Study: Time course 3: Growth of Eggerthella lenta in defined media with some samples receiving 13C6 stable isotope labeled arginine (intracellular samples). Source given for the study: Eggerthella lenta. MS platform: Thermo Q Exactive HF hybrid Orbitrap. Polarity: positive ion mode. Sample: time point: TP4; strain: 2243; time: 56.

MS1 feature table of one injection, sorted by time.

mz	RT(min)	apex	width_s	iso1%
90.055	11.04	5.3e5	8	-
120.104	11.04	4.7e5	41	-
97.969	11.04	3.1e5	11	-
88.076	11.04	2.4e5	14	-
198.177	11.04	2.1e5	5	-
150.058	11.04	1.9e5	83	-
119.086	11.04	8.7e4	62	-
197.168	11.04	7.7e4	26	-
138.995	11.04	7.2e4	58	-
518.318	11.04	4.3e4	9	-
87.092	11.05	2.0e5	9	-
140.997	11.05	4.2e4	24	-
214.034	11.06	3.9e5	8	-
60.045	11.07	4.3e5	11	-
220.171	11.07	4.9e4	14	-
214.112	11.09	2.8e5	20	-
88.076	11.09	2.6e5	4	-
132.104	11.09	5.7e4	5	-
200.074	11.09	5.2e4	22	-
196.122	11.09	4.7e4	5	-
195.123	11.09	4.6e4	6	-
60.045	11.10	5.0e5	9	-
86.060	11.10	3.2e5	7	-
105.045	11.10	2.4e5	41	15
70.065	11.10	2.0e5	9	-
214.138	11.10	6.7e4	15	-
213.868	11.10	6.3e4	8	-
216.081	11.11	1.4e5	22	-
159.027	11.11	5.4e4	9	-
196.180	11.12	1.3e5	3	-
198.195	11.12	6.0e4	5	-
84.960	11.14	4.2e5	7	-
214.127	11.14	8.6e4	21	-
213.975	11.14	6.0e4	35	-
606.873	11.14	4.8e4	5	-
214.148	11.15	3.8e5	8	-
196.220	11.15	6.2e4	21	-
72.081	11.16	5.6e5	3	-
158.024	11.16	1.7e5	11	-
215.105	11.16	1.3e5	12	-
198.196	11.16	6.2e4	6	-
159.026	11.17	4.7e4	8	-
198.177	11.18	2.1e5	8	-
196.184	11.18	6.1e4	14	-
214.050	11.19	6.7e4	7	-
214.053	11.19	6.2e4	6	-
61.040	11.20	2.1e5	26	-
74.060	11.21	2.5e5	3	-
214.034	11.22	3.7e5	5	-
86.060	11.22	3.1e5	5	-
105.045	11.22	2.3e5	12	-
196.162	11.22	2.2e5	16	-
196.152	11.22	6.5e4	16	-
214.043	11.22	5.6e4	5	-
195.123	11.22	4.8e4	14	-
231.130	11.24	8.4e4	7	-
158.034	11.24	7.0e4	18	-
584.860	11.25	5.0e4	4	-
84.960	11.26	4.0e5	6	-
213.207	11.26	1.3e5	15	-
214.205	11.26	7.1e4	23	-
90.055	11.27	4.8e5	13	-
70.065	11.27	2.5e5	10	-
88.076	11.27	2.3e5	10	-
159.027	11.27	5.9e4	9	-
540.331	11.27	4.2e4	24	-
60.045	11.28	5.0e5	3	-
214.031	11.31	3.7e5	17	-
198.177	11.31	2.5e5	14	-
95.049	11.32	6.5e5	13	-
214.067	11.32	2.3e5	6	-
584.357	11.32	9.5e4	4	-
220.170	11.32	4.2e4	32	-
118.069	11.33	4.8e4	11	-
60.045	11.34	4.9e5	5	-
86.060	11.34	3.6e5	8	-
214.063	11.34	1.6e5	13	-
215.104	11.34	1.4e5	12	-
214.122	11.34	9.8e4	19	-
214.127	11.34	7.5e4	10	-
78.042	11.34	7.1e4	6	-
195.123	11.34	4.6e4	14	-
88.076	11.35	2.7e5	10	-
114.066	11.35	1.3e5	33	-
628.384	11.35	4.4e4	15	-
170.118	11.35	4.2e4	11	-
214.052	11.38	7.6e4	11	-
214.211	11.38	6.2e4	13	-
213.868	11.38	5.2e4	5	-
72.081	11.39	7.4e5	3	-
105.045	11.39	2.3e5	16	14
60.045	11.40	4.6e5	5	-
214.041	11.40	8.6e4	16	-
214.150	11.41	3.1e5	12	-
140.996	11.42	7.6e4	4	-
198.181	11.43	1.6e5	3	-
61.040	11.44	2.3e5	3	-
95.049	11.45	6.4e5	4	-
196.180	11.45	1.8e5	16	-
215.105	11.45	1.6e5	8	-
231.130	11.45	9.3e4	14	-
125.986	11.46	4.1e5	34	-
70.065	11.46	2.5e5	17	-
87.092	11.46	1.7e5	3	-
159.027	11.46	4.7e4	5	-
214.147	11.48	3.9e5	32	-
196.187	11.48	4.8e4	6	-
214.130	11.49	7.8e4	7	-
214.139	11.49	6.1e4	12	-
197.168	11.51	8.5e4	19	-
61.040	11.52	2.4e5	8	-
60.045	11.53	4.9e5	5	-
87.092	11.53	1.7e5	19	-
214.211	11.53	5.1e4	12	-
86.060	11.54	4.0e5	11	-
214.977	11.54	1.1e5	22	-
78.042	11.54	7.3e4	11	-
120.103	11.55	4.7e5	23	-
214.074	11.56	5.6e5	76	8
196.156	11.56	8.5e4	7	-
158.019	11.56	7.0e4	30	-
228.232	11.56	4.5e4	18	-
214.144	11.57	2.8e5	4	-
196.180	11.57	1.5e5	11	-
198.196	11.57	7.3e4	11	-
198.177	11.58	2.4e5	8	-
197.168	11.58	8.4e4	5	-
214.064	11.60	1.3e5	9	-
214.119	11.61	1.4e5	5	-
214.055	11.61	1.1e5	26	-
196.152	11.61	6.3e4	21	-
215.035	11.64	5.5e4	20	-
214.036	11.65	2.0e5	11	-
200.074	11.65	6.1e4	21	-
75.100	11.66	1.3e5	7	-
214.136	11.66	5.6e4	11	-
214.046	11.66	4.6e4	6	-
196.179	11.67	1.6e5	11	-
215.104	11.67	1.2e5	11	-
95.049	11.68	7.3e5	5	-
70.065	11.68	2.4e5	4	-
214.116	11.68	2.0e5	9	-
102.091	11.68	1.2e5	84	-
288.196	11.68	4.1e4	9	-
60.045	11.70	6.1e5	3	-
86.060	11.70	4.8e5	15	-
214.033	11.70	4.1e5	18	-
88.076	11.70	3.1e5	28	-
97.969	11.70	3.1e5	46	-
84.960	11.70	2.9e5	11	-
84.044	11.70	1.7e5	46	-
215.081	11.70	1.0e5	5	-
214.130	11.70	9.3e4	6	-
196.119	11.70	6.8e4	28	-
159.027	11.70	6.8e4	15	-
195.123	11.70	5.7e4	18	-
61.040	11.71	2.8e5	16	-
90.055	11.73	5.8e5	42	4
158.024	11.73	1.4e5	10	-
214.137	11.73	7.4e4	9	-
70.065	11.74	2.2e5	3	-
132.104	11.74	4.9e4	18	-
214.027	11.75	7.9e4	3	-
95.049	11.76	7.2e5	6	-
216.073	11.76	6.1e4	5	-
215.077	11.77	6.3e4	13	-
214.145	11.79	3.7e5	7	-
214.210	11.79	5.4e4	11	-
214.031	11.80	3.2e5	4	-
74.060	11.80	2.7e5	3	-
214.126	11.80	8.8e4	7	-
214.050	11.80	8.6e4	13	-
98.512	11.80	6.0e4	13	-
214.133	11.80	5.6e4	3	-
198.196	11.82	5.6e4	3	-
200.075	11.84	6.7e4	5	-
74.060	11.85	3.0e5	4	-
214.122	11.85	1.2e5	11	-
86.060	11.86	3.3e5	5	-
216.081	11.86	1.5e5	26	17
215.077	11.86	6.0e4	6	-
119.086	11.87	7.4e4	7	-
78.042	11.87	7.2e4	9	-
196.166	11.89	3.5e5	5	-
159.027	11.89	5.9e4	11	-
86.060	11.90	4.2e5	4	-
198.177	11.90	2.5e5	18	-
214.151	11.90	1.8e5	4	-
70.065	11.92	2.2e5	7	-
77.037	11.93	8.6e4	11	-
158.019	11.93	6.5e4	9	-
214.053	11.95	7.1e4	7	-
159.027	11.95	6.5e4	3	-
60.045	11.96	4.3e5	7	-
88.076	11.96	2.4e5	3	-
231.130	11.96	6.7e4	3	-
584.859	11.96	5.2e4	7	-
214.040	11.97	7.1e4	3	-
